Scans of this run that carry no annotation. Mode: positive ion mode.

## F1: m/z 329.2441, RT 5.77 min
99.052	22
113.061	24
117.954	16
121.099	17
123.079	18
126.950	31
171.014	17
217.848	23
226.076	24
229.041	22
229.112	30
246.891	17
250.896	13
268.295	3
282.883	21
293.215	14
295.231	22
302.173	20
307.218	22
311.228	44
327.191	18
327.270	14
329.243	100

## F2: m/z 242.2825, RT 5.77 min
181.062	16
201.176	11
201.854	10
215.064	13
223.168	20
242.281	100

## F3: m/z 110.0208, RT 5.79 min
82.997	21
87.004	71
96.014	22
110.018	100

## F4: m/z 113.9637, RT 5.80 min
113.072	92
113.307	8
113.963	49
114.094	100
114.214	12

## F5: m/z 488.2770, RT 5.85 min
90.972	22
97.101	22
177.088	87
177.122	24
178.108	18
207.102	47
223.136	22
239.119	19
253.135	31
254.113	20
283.150	100
284.155	17
286.164	17
287.073	15
293.991	25
296.829	21
315.174	43
319.231	27
326.183	16
330.204	18
359.199	33
384.915	17
391.058	22
411.175	23
418.897	18
427.108	21
435.748	16
472.854	22

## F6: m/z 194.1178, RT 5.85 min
125.097	9
135.029	13
191.963	14
194.120	100

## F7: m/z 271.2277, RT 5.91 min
95.087	15
97.104	14
111.111	14
117.069	10
124.082	2
165.091	13
165.126	14
167.148	21
169.156	14
180.147	12
183.115	13
191.086	12
211.114	7
211.990	15
217.201	14
217.230	10
231.166	13
247.995	16
253.216	30
255.137	8
255.162	8
255.232	13
271.229	100

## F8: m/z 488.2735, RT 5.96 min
163.070	41
177.090	95
195.098	15
207.098	88
208.109	15
211.936	11
223.123	12
239.124	30
253.142	58
269.138	27
275.000	15
277.196	12
283.150	100
284.165	37
285.167	64
293.209	13
299.144	11
315.177	67
316.214	20
359.202	50
377.219	31
383.124	13
383.253	16
418.156	23
418.217	16
424.208	12
447.201	17
485.716	15

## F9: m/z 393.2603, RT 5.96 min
120.996	17
176.998	21
177.085	25
184.072	8
200.992	12
206.971	11
211.018	10
216.938	19
222.974	12
239.153	14
256.256	9
260.038	20
289.181	19
309.169	11
311.165	19
322.308	12
327.193	9
349.906	14
353.166	9
359.215	8
371.236	16
373.182	11
375.310	13
377.209	10
378.376	19
387.874	9
391.265	15
393.260	100

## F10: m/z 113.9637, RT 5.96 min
85.978	24
90.946	27
113.965	100

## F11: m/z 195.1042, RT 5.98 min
135.029	75
135.046	36
154.969	100
161.093	67
170.945	75
173.974	39
177.093	93
177.948	37
178.095	45

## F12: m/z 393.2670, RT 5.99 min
86.066	6
113.096	7
123.114	6
154.057	4
177.083	3
184.070	6
207.096	6
216.043	9
250.152	4
267.921	5
275.154	7
283.147	13
303.159	6
309.141	3
309.252	7
310.305	5
319.886	7
328.061	7
337.779	4
343.808	3
347.182	6
351.152	4
353.171	6
354.787	6
375.069	5
376.258	5
391.301	7
393.261	100

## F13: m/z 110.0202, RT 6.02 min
77.998	38
81.938	51
82.997	87
87.004	100
96.005	11
97.930	30
99.010	76
110.022	57

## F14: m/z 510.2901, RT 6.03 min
163.070	7
177.088	100
178.093	11
203.992	3
207.099	94
208.097	6
210.118	3
223.962	3
228.125	3
237.108	6
253.141	25
257.108	3
283.151	60
284.151	12
285.154	5
299.163	4
313.162	7
329.195	15
330.200	4
359.158	3
359.205	37
359.264	4
360.203	11
377.211	8
382.186	3
465.207	4
469.138	3
491.256	5

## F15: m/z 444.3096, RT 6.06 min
105.037	15
143.013	25
163.071	22
185.085	16
199.073	14
227.024	17
246.113	15
299.156	31
299.231	17
307.284	16
321.243	16
323.316	15
335.039	11
361.070	12
363.009	6
378.192	19
399.206	8
399.251	100
400.249	57
400.704	4
405.236	8
426.303	17
431.941	13
442.244	12

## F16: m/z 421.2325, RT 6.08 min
118.108	11
166.988	19
177.168	22
181.078	28
184.072	25
199.141	20
225.169	17
244.838	22
247.968	18
261.115	25
264.274	31
298.988	19
316.124	14
323.209	23
325.268	13
329.980	27
331.212	13
337.189	14
356.215	16
377.882	15
380.188	12
380.225	18
381.170	9
390.178	16
414.122	21
419.260	17
421.233	100

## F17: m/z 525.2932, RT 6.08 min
116.036	14
163.075	15
177.052	23
177.087	100
178.109	16
189.120	16
207.102	28
208.110	24
227.119	12
239.127	12
253.141	20
273.036	13
283.152	63
289.952	12
313.155	21
335.165	14
345.188	20
355.253	13
359.206	59
375.156	13
386.194	14
406.731	15
410.251	13
445.212	15
461.263	17
503.377	12
507.087	17
521.299	16

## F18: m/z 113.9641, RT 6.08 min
90.944	18
113.963	100

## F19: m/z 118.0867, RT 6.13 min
96.513	17
118.085	100

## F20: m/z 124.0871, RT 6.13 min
82.020	21
115.889	4
124.087	100

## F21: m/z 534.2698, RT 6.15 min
176.057	5
187.020	19
227.128	5
234.060	5
257.111	4
261.032	4
278.184	3
284.006	6
286.934	4
301.138	4
302.153	4
320.069	4
346.130	3
365.270	4
366.081	31
367.085	16
368.258	5
369.075	5
371.155	5
398.181	4
404.214	4
431.205	5
449.075	5
505.776	5
515.360	6
517.341	4
532.172	6
534.267	100

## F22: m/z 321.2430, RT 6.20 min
169.947	9
231.169	10
239.136	12
240.138	13
257.145	12
258.144	13
275.151	100
276.949	15
280.061	14
280.905	23
293.168	8
302.255	16
303.259	17
305.244	12
317.185	13
319.224	24
321.239	71

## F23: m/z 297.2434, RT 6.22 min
97.063	22
97.104	27
107.084	23
109.099	42
123.121	23
137.098	21
139.108	27
147.118	24
147.997	21
155.115	28
157.145	23
165.191	24
169.123	28
172.135	34
175.130	19
175.150	36
181.127	31
198.187	22
209.196	20
231.215	27
256.015	19
257.142	25
261.232	29
263.234	46
264.236	20
279.228	100
280.264	63
281.251	31

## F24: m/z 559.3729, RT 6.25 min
161.090	10
187.122	7
195.131	5
208.097	11
217.161	9
228.134	7
232.096	10
233.066	7
235.189	7
286.079	7
292.930	7
294.216	7
307.223	8
321.200	6
345.177	7
346.178	15
391.178	6
409.746	7
426.053	6
446.079	9
452.040	7
462.005	12
462.052	5
496.289	7
498.490	10
514.332	9
552.164	7
559.376	100

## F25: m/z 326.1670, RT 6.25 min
193.082	31
195.107	33
196.165	6
266.013	25
284.831	25
285.279	24
286.283	38
302.104	27
302.903	20
304.190	100
305.192	10
324.324	30

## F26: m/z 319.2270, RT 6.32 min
94.062	11
159.005	8
260.833	8
273.137	9
283.264	13
283.702	1
283.871	6
285.969	3
289.176	2
293.175	5
317.215	11
319.224	100

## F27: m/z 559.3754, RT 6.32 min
101.057	17
186.090	25
204.099	27
205.014	15
211.074	18
244.104	18
248.159	25
302.144	20
305.239	14
307.807	18
358.310	13
370.900	13
382.297	12
391.179	13
392.179	19
400.280	18
411.843	19
425.293	14
429.946	12
446.092	12
479.072	18
510.183	10
513.375	16
535.178	13
535.995	18
536.170	14
539.217	15
559.376	100

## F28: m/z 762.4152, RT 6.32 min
90.059	5
184.076	7
278.100	14
335.837	6
373.160	9
373.280	8
385.220	7
391.185	8
397.282	6
398.904	5
425.169	7
447.260	8
469.176	5
479.323	6
536.123	6
537.092	6
549.034	5
559.375	100
560.379	51
561.389	25
563.563	5
564.622	5
661.910	5
684.435	5
710.369	5
723.948	5
739.970	6
760.480	7

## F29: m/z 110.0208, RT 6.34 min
94.856	48
99.011	100
110.020	46

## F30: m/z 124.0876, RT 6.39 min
91.156	5
124.086	100

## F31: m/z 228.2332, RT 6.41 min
145.926	14
147.115	15
185.130	20
185.987	13
186.927	13
186.955	13
209.192	12
210.123	15
228.236	100

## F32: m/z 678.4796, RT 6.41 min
133.093	24
162.999	20
177.115	39
220.124	14
239.120	14
247.205	22
260.042	12
282.284	23
283.160	15
316.007	16
327.195	12
349.205	18
349.982	13
359.200	18
366.233	16
375.250	17
411.157	17
423.972	18
426.740	16
456.282	21
492.190	13
524.157	15
536.315	13
546.385	14
580.584	16
661.469	12
662.451	17
678.485	100

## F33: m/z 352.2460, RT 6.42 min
119.020	21
121.017	23
122.058	29
123.072	29
129.074	16
164.108	14
192.135	23
193.147	48
222.146	100
223.150	22
227.124	18
236.165	20
240.233	32
248.199	14
249.205	35
290.241	28
305.217	15
310.834	16
313.199	24
323.188	17
331.308	86
350.209	26

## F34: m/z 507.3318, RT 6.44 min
149.050	3
179.032	3
182.949	3
186.083	2
191.962	4
194.126	4
204.123	3
235.160	1
305.210	2
312.990	3
321.178	3
324.323	3
331.208	3
333.159	3
349.236	6
351.230	3
373.247	3
399.813	1
407.279	2
421.223	2
434.818	3
440.175	2
460.152	2
462.165	2
464.173	2
486.316	4
487.359	2
507.326	100

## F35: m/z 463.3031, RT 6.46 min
108.967	8
115.080	10
166.097	8
177.056	7
230.854	9
231.941	5
298.251	1
319.238	5
346.248	5
349.272	8
368.207	6
368.922	2
381.133	2
397.098	7
400.443	5
401.195	6
401.253	3
422.123	5
424.150	4
442.047	3
442.219	7
447.162	4
460.253	9
463.301	100

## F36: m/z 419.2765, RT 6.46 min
207.100	3
216.925	4
263.202	7
272.975	13
293.140	10
299.205	13
319.293	12
321.823	5
331.215	11
342.288	10
343.991	11
349.185	9
357.206	17
376.268	10
384.308	8
384.383	11
389.068	10
394.174	9
419.276	100

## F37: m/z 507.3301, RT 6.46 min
181.082	12
203.827	12
217.198	10
219.994	4
237.099	9
294.148	7
308.085	13
313.216	10
333.242	19
372.103	9
382.966	15
393.812	9
436.146	9
461.201	6
462.185	8
465.168	22
467.161	9
467.300	17
481.057	7
485.150	11
487.191	25
505.285	11
507.330	100

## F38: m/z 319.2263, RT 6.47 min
147.095	62
164.871	46
165.144	100
207.136	91
222.157	59
236.802	46
238.113	47
277.865	53
300.261	71
301.226	79
313.288	17
317.227	83

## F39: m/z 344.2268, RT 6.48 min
77.005	16
85.100	67
86.102	18
99.126	19
101.004	12
102.986	30
105.000	29
105.999	14
114.053	15
117.959	15
120.994	24
123.013	31
131.929	15
139.992	20
158.027	100
159.025	33
169.192	34
170.199	12
171.966	12
176.037	27
183.048	21
239.179	14
241.215	33
243.839	15
277.035	24
282.243	17
291.192	17
324.280	16

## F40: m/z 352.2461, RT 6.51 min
81.016	18
121.101	14
165.111	100
166.132	7
180.095	15
192.100	18
193.142	10
194.116	79
195.126	25
206.067	15
207.135	13
210.108	15
211.107	7
211.184	10
215.100	13
223.154	15
234.187	17
236.145	16
255.207	8
255.231	10
285.235	13
305.215	9
307.272	11
313.293	13
331.311	24
332.933	13
350.232	14
352.248	40

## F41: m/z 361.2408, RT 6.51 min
105.002	65
123.012	59
177.082	42
177.159	30
178.108	42
195.987	56
203.075	37
225.866	37
229.147	33
238.234	25
240.266	35
268.304	29
273.142	100
274.149	36
277.139	26
280.887	26
292.199	21
302.274	39
316.200	35
327.268	47
337.184	34
341.237	17
342.248	17
344.237	29
345.272	38
359.232	29
359.362	26
361.241	26

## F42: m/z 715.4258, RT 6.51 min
128.998	20
200.057	26
207.105	30
216.060	29
248.207	31
257.064	24
263.199	25
314.196	33
334.879	19
352.244	20
369.210	100
369.256	35
370.206	27
372.210	23
383.205	22
383.277	35
384.216	20
386.296	20
414.260	23
415.127	22
419.255	36
425.822	28
469.244	30
476.215	21
498.065	21
594.057	20
674.412	31
712.943	37

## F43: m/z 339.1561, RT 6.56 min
121.105	30
137.096	12
142.938	14
177.172	14
249.185	20
282.216	21
291.198	16
293.043	3
299.206	8
305.245	13
321.278	22
339.161	100

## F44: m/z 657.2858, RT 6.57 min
212.018	3
240.044	4
268.047	11
269.051	3
286.054	43
287.058	5
321.254	3
339.157	7
340.156	3
454.241	100
455.245	18
456.239	5
655.263	6

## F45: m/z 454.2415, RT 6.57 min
97.102	22
113.072	19
136.922	16
142.945	15
154.925	15
173.002	11
184.085	16
212.018	14
268.041	20
286.057	33
293.094	12
307.177	11
327.279	9
333.140	19
333.193	12
339.159	11
351.156	27
355.211	11
369.153	37
374.182	11
387.172	14
392.179	14
392.215	17
415.198	10
436.229	11
438.334	16
439.154	9
454.246	100

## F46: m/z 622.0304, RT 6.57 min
200.105	4
232.925	3
236.892	3
246.919	3
248.918	4
269.929	3
287.946	5
289.940	5
290.018	3
290.935	4
309.178	3
321.236	25
323.253	4
327.233	3
331.917	4
331.954	6
364.882	3
393.972	5
413.982	7
417.142	4
477.140	4
477.981	3
540.029	3
541.010	3
548.306	3
559.366	8
560.366	4
622.027	100

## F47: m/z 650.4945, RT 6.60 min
95.032	15
136.069	17
164.110	13
165.113	69
180.100	11
194.114	77
195.964	11
196.148	10
206.122	10
208.094	15
210.110	23
300.222	11
306.234	13
321.240	89
323.210	10
351.161	10
352.246	100
353.234	13
355.170	13
355.213	10
362.002	12
395.282	11
399.210	10
408.916	11
487.083	11
555.241	12
606.442	10
614.459	10

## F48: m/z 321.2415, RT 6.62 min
101.060	3
102.101	5
116.993	1
151.096	4
159.000	4
169.201	2
183.139	1
189.067	2
207.099	3
241.224	2
243.147	1
243.219	2
247.002	3
263.194	3
265.175	2
279.093	1
279.187	2
280.032	3
285.178	2
286.227	1
299.861	2
304.884	1
305.077	3
305.242	2
319.226	5
321.241	100

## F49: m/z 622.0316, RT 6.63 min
177.115	7
221.939	4
226.922	6
229.924	5
246.939	5
269.932	8
278.257	6
315.192	4
318.915	4
321.239	38
322.252	13
323.218	14
323.245	6
324.258	4
331.946	12
340.217	4
341.214	15
342.220	9
344.214	4
345.237	6
351.962	9
414.006	5
414.974	4
540.014	7
558.014	7
568.248	4
619.460	5
622.034	100

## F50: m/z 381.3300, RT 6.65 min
82.025	4
82.944	4
107.002	9
155.005	6
161.025	6
163.028	6
197.048	7
203.020	3
257.245	6
298.027	5
299.040	5
305.242	4
307.813	5
314.213	5
321.281	5
328.805	4
339.241	5
341.217	5
343.068	7
343.214	6
347.284	5
351.230	7
361.313	4
362.320	4
363.318	10
365.233	7
365.317	4
381.327	100

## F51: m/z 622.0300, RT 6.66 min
123.039	9
165.928	5
191.961	5
236.137	6
244.900	5
247.900	4
270.079	5
273.939	5
321.239	47
322.241	21
331.164	5
333.948	5
334.932	4
351.958	8
351.980	5
353.952	9
366.207	6
435.227	4
449.218	6
462.308	4
540.010	8
554.962	6
558.013	7
566.506	4
577.490	4
585.315	4
586.780	4
622.033	100

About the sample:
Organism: Homo sapiens
MS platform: maXis
Clinical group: severe dental caries
Material: saliva
Method: C18 reverse phase, ESI positive, maXis
Dentition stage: Mixed
Extract: methanol-water (4:1)
Title: Children Saliva
